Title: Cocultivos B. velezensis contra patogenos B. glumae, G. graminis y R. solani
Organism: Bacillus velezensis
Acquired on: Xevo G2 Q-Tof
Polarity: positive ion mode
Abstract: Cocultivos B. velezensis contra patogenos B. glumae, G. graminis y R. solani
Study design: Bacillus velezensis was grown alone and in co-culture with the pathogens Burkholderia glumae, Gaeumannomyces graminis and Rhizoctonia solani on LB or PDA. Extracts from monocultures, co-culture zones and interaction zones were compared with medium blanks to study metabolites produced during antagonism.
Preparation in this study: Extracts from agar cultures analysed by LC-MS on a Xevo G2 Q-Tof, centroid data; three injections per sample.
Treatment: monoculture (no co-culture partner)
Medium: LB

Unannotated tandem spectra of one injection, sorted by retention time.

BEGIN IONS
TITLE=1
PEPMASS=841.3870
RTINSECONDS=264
841.383 100
826.112 1
782.372 1
781.361 1
691.486 1
690.367 1
621.247 1
576.237 1
390.068 1
191.107 1
END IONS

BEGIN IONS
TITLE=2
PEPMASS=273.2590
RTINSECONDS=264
255.255 21
246.111 6
231.259 13
230.252 100
214.161 8
212.244 77
211.135 15
202.098 7
198.929 11
190.074 6
171.099 13
159.083 7
156.072 13
153.074 7
151.068 7
150.917 16
147.915 22
108.086 27
95.073 6
87.058 15
84.046 6
71.090 23
END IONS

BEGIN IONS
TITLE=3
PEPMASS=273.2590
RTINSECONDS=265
260.105 6
255.252 17
231.261 11
230.739 5
230.251 100
214.255 5
213.239 4
198.935 4
171.098 4
168.084 19
161.042 5
151.963 4
150.921 4
148.920 13
134.065 5
131.922 4
130.914 4
125.115 8
106.070 4
98.056 14
86.110 5
71.087 4
END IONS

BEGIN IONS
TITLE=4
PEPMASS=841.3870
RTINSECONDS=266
841.384 100
782.352 7
781.366 11
704.965 1
696.638 1
686.631 1
683.331 2
682.317 3
674.058 1
650.384 1
591.285 1
590.324 1
483.189 1
481.224 1
441.120 1
437.115 2
399.758 1
221.074 2
193.065 1
155.076 1
149.057 1
148.056 1
END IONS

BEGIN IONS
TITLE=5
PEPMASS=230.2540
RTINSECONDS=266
182.829 5
178.099 8
177.131 6
172.088 5
164.034 5
155.079 10
152.043 5
151.043 100
139.055 5
136.037 5
124.107 6
123.049 9
120.021 6
108.023 13
107.065 6
107.043 5
105.036 29
104.049 28
95.052 39
91.060 9
78.045 26
77.041 16
END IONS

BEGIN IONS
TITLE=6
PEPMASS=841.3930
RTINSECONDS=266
841.384 100
822.346 1
783.370 5
782.594 3
782.383 2
782.359 3
782.332 2
782.215 1
781.360 18
623.199 1
506.404 1
488.299 1
381.197 1
305.156 1
298.299 2
298.193 1
253.147 1
213.098 1
207.134 1
173.100 2
135.080 2
117.060 1
END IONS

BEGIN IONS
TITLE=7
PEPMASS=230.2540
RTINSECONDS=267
186.132 4
185.062 7
164.027 4
158.100 4
152.043 12
151.044 100
149.095 4
143.068 7
140.069 12
130.038 6
115.054 4
108.030 11
108.022 8
105.035 12
96.056 5
95.050 14
83.057 4
82.036 4
80.031 8
77.042 31
67.056 4
65.043 15
END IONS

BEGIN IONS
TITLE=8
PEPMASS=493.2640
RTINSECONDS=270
425.487 6
409.227 13
408.227 44
407.225 100
364.202 7
363.197 30
354.134 6
287.248 6
284.260 32
268.268 17
266.252 62
261.114 10
254.282 7
212.246 16
166.080 12
159.101 9
140.111 16
124.079 7
116.060 9
93.076 7
91.055 12
79.057 14
END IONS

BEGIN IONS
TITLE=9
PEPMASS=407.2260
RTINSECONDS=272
347.209 6
322.067 18
290.058 7
285.262 10
274.074 8
261.235 5
231.909 6
213.147 14
212.148 100
210.128 14
209.113 5
205.128 8
196.119 6
181.091 31
171.107 18
170.099 11
170.006 6
167.081 8
144.043 5
136.115 5
128.053 7
120.081 23
END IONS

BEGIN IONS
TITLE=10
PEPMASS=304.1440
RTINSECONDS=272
304.141 4
211.139 6
210.132 21
197.123 6
196.117 14
195.109 5
194.102 6
184.120 10
182.099 9
180.080 4
172.115 40
171.109 57
170.100 100
168.085 9
157.093 20
156.085 27
155.088 6
153.073 7
141.072 4
133.034 16
128.064 4
87.030 8
END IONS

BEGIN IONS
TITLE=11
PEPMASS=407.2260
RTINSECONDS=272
322.069 6
276.908 6
256.158 8
256.131 8
234.024 7
217.876 6
213.155 10
213.144 18
212.147 100
210.135 13
209.115 7
198.136 10
197.117 9
184.110 12
172.105 6
171.111 19
170.100 15
168.081 14
165.957 8
157.098 6
155.091 10
142.074 6
END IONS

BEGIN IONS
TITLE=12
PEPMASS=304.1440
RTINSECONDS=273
210.131 26
196.116 14
195.109 7
194.102 6
184.115 11
182.100 9
181.088 5
180.083 8
172.114 30
171.107 60
170.100 100
169.093 4
168.084 5
158.093 4
157.093 32
156.084 28
155.088 7
141.072 6
133.034 8
129.072 5
128.068 7
115.058 4
END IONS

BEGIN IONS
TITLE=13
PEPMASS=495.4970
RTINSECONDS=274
495.496 100
345.889 1
304.959 2
284.268 6
283.284 1
268.267 3
267.252 2
266.254 15
266.136 2
228.234 2
212.240 12
212.129 2
189.099 1
174.133 1
152.147 2
152.107 2
141.073 1
135.085 2
126.094 2
105.070 2
91.059 2
82.074 2
END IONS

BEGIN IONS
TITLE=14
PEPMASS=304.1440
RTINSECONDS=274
210.132 23
197.119 4
196.116 14
195.107 6
194.102 7
184.115 11
182.101 6
181.094 4
172.114 34
171.107 54
170.100 100
169.093 7
168.084 4
167.080 5
157.092 20
156.084 38
155.083 6
154.073 4
142.079 4
133.035 9
129.075 4
128.065 6
END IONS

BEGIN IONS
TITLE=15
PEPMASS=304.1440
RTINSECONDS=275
210.133 20
197.123 7
196.117 17
195.108 7
194.101 6
184.116 17
182.101 8
180.085 4
172.115 35
171.108 64
170.101 100
169.094 5
168.086 6
167.088 4
157.092 24
156.085 42
155.089 5
133.035 12
129.073 4
128.064 9
115.059 3
87.029 12
END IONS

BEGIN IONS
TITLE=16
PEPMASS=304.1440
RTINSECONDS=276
256.139 4
228.108 5
210.132 23
197.122 7
196.115 16
195.108 7
193.102 4
184.117 14
182.100 12
181.094 4
178.081 4
172.115 33
171.108 53
170.100 100
169.091 5
168.085 5
157.090 30
156.084 37
155.087 7
133.036 8
129.073 4
128.063 8
END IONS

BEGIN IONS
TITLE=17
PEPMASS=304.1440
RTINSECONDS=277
228.104 4
210.132 18
196.116 21
195.108 6
184.115 18
183.109 6
182.101 11
181.091 6
180.085 6
172.115 25
171.107 62
170.100 100
168.084 9
167.083 5
157.091 34
156.084 29
155.087 5
153.077 5
133.033 14
129.075 7
128.066 7
115.057 7
END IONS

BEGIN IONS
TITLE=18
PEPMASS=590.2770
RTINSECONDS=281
574.404 100
516.784 38
423.219 37
408.152 32
361.143 30
358.898 38
343.184 33
318.161 43
275.172 43
254.110 47
236.139 34
228.131 33
225.161 49
193.139 32
187.127 42
173.080 42
153.108 42
137.067 32
136.103 30
135.085 33
125.068 47
105.075 41
END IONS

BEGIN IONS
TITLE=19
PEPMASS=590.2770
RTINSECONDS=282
576.400 63
518.769 100
484.114 32
461.775 34
404.277 50
305.008 30
301.135 30
279.148 73
273.202 33
228.233 30
200.136 35
164.110 30
161.098 45
157.098 39
145.072 48
137.113 40
136.077 52
131.086 33
121.035 44
110.068 35
105.073 32
103.060 34
END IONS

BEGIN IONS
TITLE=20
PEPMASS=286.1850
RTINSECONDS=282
240.190 7
199.138 8
198.936 24
197.125 8
196.120 10
186.085 12
184.116 16
172.121 12
172.107 7
171.108 51
171.074 5
170.186 10
170.101 100
158.093 8
157.091 24
156.085 15
150.094 10
141.067 7
138.969 7
121.061 8
115.061 7
68.052 7
END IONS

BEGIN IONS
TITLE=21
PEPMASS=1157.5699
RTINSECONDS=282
1157.563 100
853.460 1
844.295 1
716.568 1
619.296 1
END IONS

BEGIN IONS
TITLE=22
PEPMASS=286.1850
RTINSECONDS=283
268.264 9
240.175 9
216.955 5
198.938 6
198.927 7
184.117 17
182.939 6
182.918 13
180.922 15
173.118 5
172.116 9
171.106 50
170.102 100
167.094 10
156.083 26
155.092 8
148.088 5
142.081 8
120.963 5
115.053 8
108.084 9
88.079 10
END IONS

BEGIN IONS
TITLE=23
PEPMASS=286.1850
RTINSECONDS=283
255.247 5
244.267 5
240.185 8
200.935 5
198.929 13
196.112 4
185.121 10
184.119 19
183.107 13
182.928 5
171.109 45
170.100 100
167.087 5
157.170 4
157.092 16
156.085 21
129.073 7
107.084 3
107.070 3
106.089 7
88.078 7
86.064 6
END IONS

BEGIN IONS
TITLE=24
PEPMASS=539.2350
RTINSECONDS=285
539.227 32
485.752 9
480.207 30
479.207 100
465.201 25
442.799 5
396.098 6
376.090 10
338.362 5
239.074 7
226.119 6
178.133 8
174.109 7
174.100 5
173.103 50
172.128 6
160.119 6
147.076 6
145.070 5
135.084 9
117.052 10
103.068 5
END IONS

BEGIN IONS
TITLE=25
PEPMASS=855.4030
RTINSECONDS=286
855.402 100
778.472 1
766.375 1
727.423 1
722.360 1
615.267 1
613.453 1
534.615 1
497.039 1
445.414 1
409.165 1
367.169 1
175.115 1
139.014 1
121.070 1
END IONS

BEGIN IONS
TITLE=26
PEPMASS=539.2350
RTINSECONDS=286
524.181 8
523.287 3
485.776 4
480.209 21
479.207 100
465.191 28
364.243 19
301.229 3
265.147 4
258.149 4
235.115 4
209.097 8
193.174 3
191.110 7
173.100 76
161.011 6
145.112 3
133.073 3
131.071 5
118.055 3
117.078 10
117.059 23
END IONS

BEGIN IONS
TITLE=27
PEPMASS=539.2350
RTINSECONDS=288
539.238 56
515.469 6
486.776 5
485.484 4
481.217 8
480.235 6
480.206 21
479.211 100
465.196 36
315.191 5
278.818 7
251.176 6
228.128 5
221.105 4
219.035 5
191.101 5
177.106 4
174.107 12
173.098 60
135.076 7
131.077 14
117.063 24
END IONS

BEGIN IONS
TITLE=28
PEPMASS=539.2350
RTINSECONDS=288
539.232 55
480.222 22
479.214 89
478.256 5
466.196 14
465.192 28
315.232 6
293.211 8
173.102 86
161.097 7
158.076 5
145.105 10
145.066 11
141.080 4
136.119 5
135.077 20
134.074 5
131.077 27
117.138 4
117.057 100
107.093 4
87.044 4
END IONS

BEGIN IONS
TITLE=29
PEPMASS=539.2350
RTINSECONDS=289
487.764 5
481.796 7
480.245 6
480.209 11
479.210 100
468.766 7
465.195 6
393.211 5
389.995 10
349.275 5
264.118 4
251.185 8
239.119 6
174.094 5
173.100 39
157.070 5
145.062 8
131.074 8
117.066 5
117.058 17
115.059 8
71.959 7
END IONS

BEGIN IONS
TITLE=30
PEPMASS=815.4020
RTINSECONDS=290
781.328 8
531.288 7
321.168 6
306.159 5
305.158 9
265.152 5
247.141 16
235.125 9
234.124 9
233.123 9
209.120 21
199.109 5
191.110 36
174.104 16
173.100 100
161.097 30
145.067 6
135.085 85
131.075 41
121.064 6
117.059 60
107.052 16
END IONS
